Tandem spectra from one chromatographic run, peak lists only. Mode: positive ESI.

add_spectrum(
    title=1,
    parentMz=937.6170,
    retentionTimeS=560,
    MZ=np.array([937.6788,937.5863,937.4926]),
    intensity=np.array([3,100,1])
)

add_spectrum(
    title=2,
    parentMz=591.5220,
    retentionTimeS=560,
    MZ=np.array([575.4924,574.4899,573.4866,499.4546,337.2659,336.2612,335.2578,318.2498,317.2465,315.2789,314.2766,313.2739,279.2325,262.2246,261.2211,244.2129,243.2108,239.2365,233.2261,173.1335,163.1485,149.1342,135.1179,123.1177,109.1022,95.0856,81.0701]),
    intensity=np.array([4,19,42,2,2,20,74,2,9,3,23,100,3,12,52,2,8,4,2,2,2,3,3,3,3,3,3])
)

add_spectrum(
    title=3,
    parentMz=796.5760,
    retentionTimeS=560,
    MZ=np.array([782.5599,781.5562,780.5526,778.5385,185.0769,184.1125,184.0738]),
    intensity=np.array([3,21,48,2,6,2,100])
)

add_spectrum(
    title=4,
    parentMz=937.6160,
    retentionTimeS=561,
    MZ=np.array([937.6779,937.5843,937.4893]),
    intensity=np.array([3,100,1])
)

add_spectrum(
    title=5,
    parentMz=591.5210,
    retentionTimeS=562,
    MZ=np.array([575.4948,574.4902,573.4879,499.4496,337.2670,336.2620,335.2577,318.2498,317.2469,315.2769,314.2775,313.2737,279.2326,262.2245,261.2212,243.2108,239.2374,173.1320,149.1335,135.1179,123.1173,109.1021,95.0853]),
    intensity=np.array([4,17,39,2,3,21,75,3,9,3,22,100,3,10,54,10,3,3,3,3,3,3,3])
)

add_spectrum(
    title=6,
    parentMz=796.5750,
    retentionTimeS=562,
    MZ=np.array([782.5621,781.5553,780.5517,185.0764,184.1128,184.0739]),
    intensity=np.array([4,18,42,6,2,100])
)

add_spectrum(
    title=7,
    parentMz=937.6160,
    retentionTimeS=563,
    MZ=np.array([937.6783,937.5845,937.4904]),
    intensity=np.array([3,100,1])
)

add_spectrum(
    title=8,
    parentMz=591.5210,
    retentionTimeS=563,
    MZ=np.array([575.4944,574.4911,573.4880,499.4504,337.2659,336.2613,335.2583,317.2473,315.2814,314.2774,313.2739,279.2319,262.2248,261.2211,244.2143,243.2109,239.2369,173.1323,163.1482,149.1325,135.1175,123.1174,121.1015,109.1020,95.0858,81.0699]),
    intensity=np.array([4,19,39,2,2,17,77,9,3,22,100,2,11,51,2,9,4,3,2,2,2,4,2,3,3,2])
)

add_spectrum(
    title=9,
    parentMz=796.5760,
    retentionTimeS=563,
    MZ=np.array([782.5588,781.5565,780.5526,185.0762,184.1127,184.0739]),
    intensity=np.array([4,17,38,6,2,100])
)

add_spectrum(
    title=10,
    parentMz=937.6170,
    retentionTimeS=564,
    MZ=np.array([937.6800,937.5854,937.4956]),
    intensity=np.array([3,100,1])
)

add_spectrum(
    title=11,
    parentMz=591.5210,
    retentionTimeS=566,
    MZ=np.array([575.4931,574.4899,573.4882,499.4509,337.2640,336.2619,335.2585,318.2517,317.2482,315.2806,314.2778,313.2739,279.2318,262.2247,261.2211,244.2143,243.2109,239.2375,173.1324,163.1478,161.1326,149.1330,135.1175,123.1173,121.1011,109.1018,95.0859,81.0704]),
    intensity=np.array([4,20,40,2,3,18,78,2,9,3,24,100,2,11,50,2,9,4,3,2,2,3,2,3,2,3,3,3])
)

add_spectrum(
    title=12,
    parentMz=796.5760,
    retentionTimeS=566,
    MZ=np.array([782.5621,781.5557,780.5532,185.0766,184.1132,184.0740]),
    intensity=np.array([3,14,35,6,3,100])
)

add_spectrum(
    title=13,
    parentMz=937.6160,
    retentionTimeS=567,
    MZ=np.array([937.6816,937.5842,937.4919]),
    intensity=np.array([2,100,1])
)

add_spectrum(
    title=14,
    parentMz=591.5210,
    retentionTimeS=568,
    MZ=np.array([575.4960,574.4911,573.4872,499.4509,337.2640,336.2611,335.2583,318.2507,317.2485,315.2807,314.2772,313.2741,279.2304,262.2249,261.2214,243.2110,239.2365,233.2263,173.1331,163.1481,159.1169,149.1325,137.1331,135.1169,123.1170,109.1015,95.0863,81.0706]),
    intensity=np.array([4,19,44,2,3,19,78,3,10,3,23,100,3,11,52,9,4,2,3,3,3,3,2,2,3,4,3,2])
)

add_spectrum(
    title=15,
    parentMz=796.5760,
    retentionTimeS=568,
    MZ=np.array([782.5624,781.5561,780.5525,185.0766,184.1127,184.0740]),
    intensity=np.array([3,14,31,5,3,100])
)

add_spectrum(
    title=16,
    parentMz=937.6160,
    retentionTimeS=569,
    MZ=np.array([937.6832,937.5845,937.4888]),
    intensity=np.array([2,100,1])
)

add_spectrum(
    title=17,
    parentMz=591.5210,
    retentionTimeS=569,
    MZ=np.array([575.4947,574.4908,573.4876,499.4508,337.2643,336.2617,335.2584,318.2505,317.2471,315.2795,314.2771,313.2740,279.2329,262.2254,261.2219,243.2108,239.2369,173.1323,163.1479,159.1175,149.1329,135.1168,123.1174,109.1017,95.0859,81.0704]),
    intensity=np.array([4,18,41,2,3,18,74,3,9,3,22,100,2,11,51,10,5,2,3,3,3,3,3,3,4,2])
)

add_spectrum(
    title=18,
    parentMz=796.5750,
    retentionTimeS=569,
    MZ=np.array([782.5626,781.5563,780.5533,185.0771,184.1134,184.0743]),
    intensity=np.array([3,14,30,6,3,100])
)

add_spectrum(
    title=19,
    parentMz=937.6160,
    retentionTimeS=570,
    MZ=np.array([937.6841,937.5853,937.4834]),
    intensity=np.array([2,100,1])
)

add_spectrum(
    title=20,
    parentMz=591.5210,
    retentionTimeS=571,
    MZ=np.array([575.4930,574.4915,573.4880,499.4518,337.2648,336.2612,335.2584,318.2502,317.2472,315.2797,314.2773,313.3228,313.2739,279.2328,262.2244,261.2217,244.2129,243.2109,239.2372,173.1329,163.1484,159.1177,149.1332,135.1173,123.1176,109.1017,95.0859,81.0700]),
    intensity=np.array([4,17,45,2,3,19,79,3,10,3,23,2,100,2,10,51,3,10,4,3,3,2,3,3,4,3,3,2])
)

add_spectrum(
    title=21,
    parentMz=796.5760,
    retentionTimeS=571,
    MZ=np.array([782.5629,781.5571,780.5531,185.0772,184.1129,184.0740]),
    intensity=np.array([3,14,29,6,3,100])
)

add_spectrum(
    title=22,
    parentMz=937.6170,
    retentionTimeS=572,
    MZ=np.array([937.6838,937.5852,937.4781]),
    intensity=np.array([2,100,1])
)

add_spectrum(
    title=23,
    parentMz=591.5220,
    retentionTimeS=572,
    MZ=np.array([575.4922,574.4910,573.4884,337.2649,336.2614,335.2583,318.2506,317.2477,315.2787,314.2777,313.3249,313.2744,279.2323,262.2242,261.2215,243.2110,239.2369,173.1331,163.1483,161.1313,159.1170,149.1334,135.1171,123.1174,109.1019,95.0859,81.0698]),
    intensity=np.array([4,19,41,2,19,78,3,10,2,22,2,100,2,11,52,9,4,3,3,2,2,3,3,3,3,4,2])
)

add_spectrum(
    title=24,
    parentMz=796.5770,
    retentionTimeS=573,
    MZ=np.array([782.5644,781.5577,780.5535,778.5352,185.0768,184.1131,184.0742]),
    intensity=np.array([4,13,30,2,6,2,100])
)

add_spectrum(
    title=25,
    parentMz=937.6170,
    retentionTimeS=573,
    MZ=np.array([937.9995,937.6848,937.5846,937.4762]),
    intensity=np.array([1,2,100,1])
)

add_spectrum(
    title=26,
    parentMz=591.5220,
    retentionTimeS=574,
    MZ=np.array([575.4929,574.4901,573.4882,337.2651,336.2621,335.2585,318.2507,317.2470,315.2804,314.2771,313.3245,313.2739,279.2306,262.2244,261.2213,244.2134,243.2110,239.2373,173.1338,163.1488,161.1335,159.1181,149.1325,135.1171,123.1173,109.1015,95.0860,81.0703]),
    intensity=np.array([4,17,42,2,19,76,2,10,3,22,2,100,3,11,51,2,10,4,3,2,2,2,3,2,3,3,3,3])
)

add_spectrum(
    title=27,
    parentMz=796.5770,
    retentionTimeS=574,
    MZ=np.array([782.5620,781.5563,780.5525,778.5383,185.0765,184.1130,184.0739]),
    intensity=np.array([4,12,29,2,6,3,100])
)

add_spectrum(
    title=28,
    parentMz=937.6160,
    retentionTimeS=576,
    MZ=np.array([937.9971,937.6890,937.5847,937.4713]),
    intensity=np.array([1,1,100,1])
)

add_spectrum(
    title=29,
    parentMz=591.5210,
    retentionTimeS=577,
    MZ=np.array([575.4933,574.4909,573.4868,337.2653,336.2611,335.2580,318.2506,317.2473,315.2795,314.2770,313.3241,313.2740,279.2325,262.2244,261.2213,244.2132,243.2106,239.2371,173.1325,163.1481,149.1323,135.1178,123.1173,121.1012,109.1014,95.0858,81.0706]),
    intensity=np.array([4,19,42,2,19,76,2,9,2,23,2,100,3,10,52,2,10,5,3,2,2,2,4,2,4,4,2])
)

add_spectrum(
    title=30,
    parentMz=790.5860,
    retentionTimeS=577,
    MZ=np.array([774.5547,773.5513,772.5477,758.5598,757.5561,756.5536,702.4701,661.4670,185.0767,184.1137,184.0740]),
    intensity=np.array([2,8,17,2,10,19,3,3,6,5,100])
)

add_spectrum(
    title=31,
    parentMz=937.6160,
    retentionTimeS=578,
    MZ=np.array([937.9973,937.6863,937.5839,937.4708]),
    intensity=np.array([1,1,100,1])
)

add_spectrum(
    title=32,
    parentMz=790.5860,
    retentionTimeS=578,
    MZ=np.array([774.5526,773.5511,772.5466,758.5585,757.5559,756.5516,702.4688,661.4662,185.0767,184.1137,184.0737]),
    intensity=np.array([2,8,16,2,10,19,3,3,6,5,100])
)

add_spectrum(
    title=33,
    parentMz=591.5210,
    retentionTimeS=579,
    MZ=np.array([575.4929,574.4908,573.4869,337.2650,336.2610,335.2578,318.2502,317.2465,315.2796,314.2771,313.3240,313.2737,279.2309,262.2243,261.2212,243.2109,239.2367,173.1326,163.1479,159.1177,149.1330,135.1169,123.1176,121.1016,109.1015,95.0858,81.0704]),
    intensity=np.array([4,18,42,2,18,74,2,9,3,21,2,100,2,10,52,9,4,3,3,2,3,2,3,2,3,3,2])
)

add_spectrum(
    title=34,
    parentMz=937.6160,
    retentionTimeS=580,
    MZ=np.array([937.9987,937.6877,937.5843,937.4716]),
    intensity=np.array([1,1,100,1])
)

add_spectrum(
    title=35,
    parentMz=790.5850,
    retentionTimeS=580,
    MZ=np.array([774.5539,773.5507,772.5476,758.5593,757.5562,756.5527,702.4678,661.4649,185.0766,184.1141,184.0740]),
    intensity=np.array([2,8,16,3,9,19,2,3,6,5,100])
)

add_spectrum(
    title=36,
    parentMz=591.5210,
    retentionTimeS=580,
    MZ=np.array([575.4943,574.4903,573.4870,337.2622,336.2616,335.2581,318.2503,317.2469,315.2805,314.2770,313.3241,313.2737,279.2314,262.2244,261.2212,244.2147,243.2101,239.2362,173.1335,163.1484,149.1334,137.1334,135.1167,123.1165,109.1020,95.0862,81.0702]),
    intensity=np.array([4,18,44,3,20,77,2,9,3,22,2,100,2,11,53,2,9,4,3,3,2,2,3,3,3,4,2])
)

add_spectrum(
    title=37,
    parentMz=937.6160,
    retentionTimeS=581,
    MZ=np.array([937.9979,937.8485,937.6878,937.5852,937.4713]),
    intensity=np.array([1,1,1,100,1])
)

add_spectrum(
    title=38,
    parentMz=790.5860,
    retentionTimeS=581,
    MZ=np.array([774.5549,773.5502,772.5477,758.5581,757.5557,756.5522,702.4679,661.4660,185.0769,184.1139,184.0739]),
    intensity=np.array([2,8,16,2,9,19,2,2,6,5,100])
)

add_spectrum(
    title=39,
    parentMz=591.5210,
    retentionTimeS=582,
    MZ=np.array([575.4935,574.4909,573.4883,337.2643,336.2614,335.2581,318.2510,317.2472,315.2811,314.2772,313.2738,279.2311,262.2237,261.2216,244.2138,243.2108,239.2369,173.1329,163.1484,149.1319,135.1171,123.1172,109.1013,95.0862,81.0699]),
    intensity=np.array([4,17,41,3,19,77,2,10,3,22,100,2,11,52,2,9,4,3,2,3,2,4,3,4,2])
)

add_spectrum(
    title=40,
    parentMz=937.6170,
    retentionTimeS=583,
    MZ=np.array([937.9979,937.6871,937.5845,937.4750]),
    intensity=np.array([1,1,100,1])
)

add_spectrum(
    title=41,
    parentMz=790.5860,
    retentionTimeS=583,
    MZ=np.array([774.5545,773.5521,772.5482,758.5598,757.5566,756.5526,661.4669,185.0770,184.1138,184.0740]),
    intensity=np.array([2,8,16,3,10,20,2,6,4,100])
)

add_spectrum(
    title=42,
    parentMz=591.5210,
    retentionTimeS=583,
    MZ=np.array([575.4919,574.4909,573.4877,337.2651,336.2615,335.2581,317.2466,315.2801,314.2774,313.2739,279.2296,262.2254,261.2213,243.2108,239.2367,187.1485,173.1325,163.1485,161.1337,149.1325,135.1181,123.1168,121.1022,109.1020,95.0860,81.0707]),
    intensity=np.array([4,16,40,2,18,78,10,2,22,100,3,10,54,8,4,2,3,2,2,3,3,3,2,3,3,2])
)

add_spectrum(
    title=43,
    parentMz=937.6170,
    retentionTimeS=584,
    MZ=np.array([937.9991,937.6872,937.5847,937.4734]),
    intensity=np.array([1,2,100,1])
)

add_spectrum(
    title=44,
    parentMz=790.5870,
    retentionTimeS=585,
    MZ=np.array([774.5543,773.5510,772.5477,758.5588,757.5560,756.5526,661.4670,185.0766,184.1132,184.0739]),
    intensity=np.array([2,8,16,2,9,20,2,6,4,100])
)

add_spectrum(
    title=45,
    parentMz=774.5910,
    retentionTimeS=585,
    MZ=np.array([759.5601,758.5591,757.5562,756.6336,756.5529,185.0767,184.1130,184.0738]),
    intensity=np.array([2,13,50,2,100,5,3,85])
)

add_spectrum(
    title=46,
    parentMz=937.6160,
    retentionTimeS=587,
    MZ=np.array([937.6817,937.5854,937.4883]),
    intensity=np.array([2,100,1])
)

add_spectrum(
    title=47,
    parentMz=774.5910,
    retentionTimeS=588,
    MZ=np.array([759.5629,758.5596,757.5572,756.6370,756.5536,185.0767,184.1138,184.0741]),
    intensity=np.array([2,12,49,3,100,5,4,85])
)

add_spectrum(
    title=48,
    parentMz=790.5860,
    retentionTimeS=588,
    MZ=np.array([774.5539,773.5500,772.5469,758.5597,757.5550,756.5521,662.4434,661.4655,185.0768,184.1129,184.0739]),
    intensity=np.array([2,9,17,2,9,19,3,2,6,4,100])
)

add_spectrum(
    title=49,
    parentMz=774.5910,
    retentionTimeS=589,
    MZ=np.array([759.5615,758.5587,757.5557,756.6373,756.5524,185.0768,184.1137,184.0738]),
    intensity=np.array([2,13,48,3,100,5,4,85])
)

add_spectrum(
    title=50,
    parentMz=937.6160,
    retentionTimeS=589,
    MZ=np.array([937.6802,937.5853,937.4896]),
    intensity=np.array([3,100,1])
)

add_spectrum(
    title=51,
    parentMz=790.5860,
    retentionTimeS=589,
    MZ=np.array([774.5554,773.5502,772.5471,758.5606,757.5562,756.5521,662.4406,185.0770,184.1132,184.0739]),
    intensity=np.array([2,8,17,2,9,18,4,6,4,100])
)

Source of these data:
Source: Camellia sinensis
Run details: material: green tea
Project: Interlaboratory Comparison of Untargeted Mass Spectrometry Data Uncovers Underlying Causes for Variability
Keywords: natural products, green tea, comparison
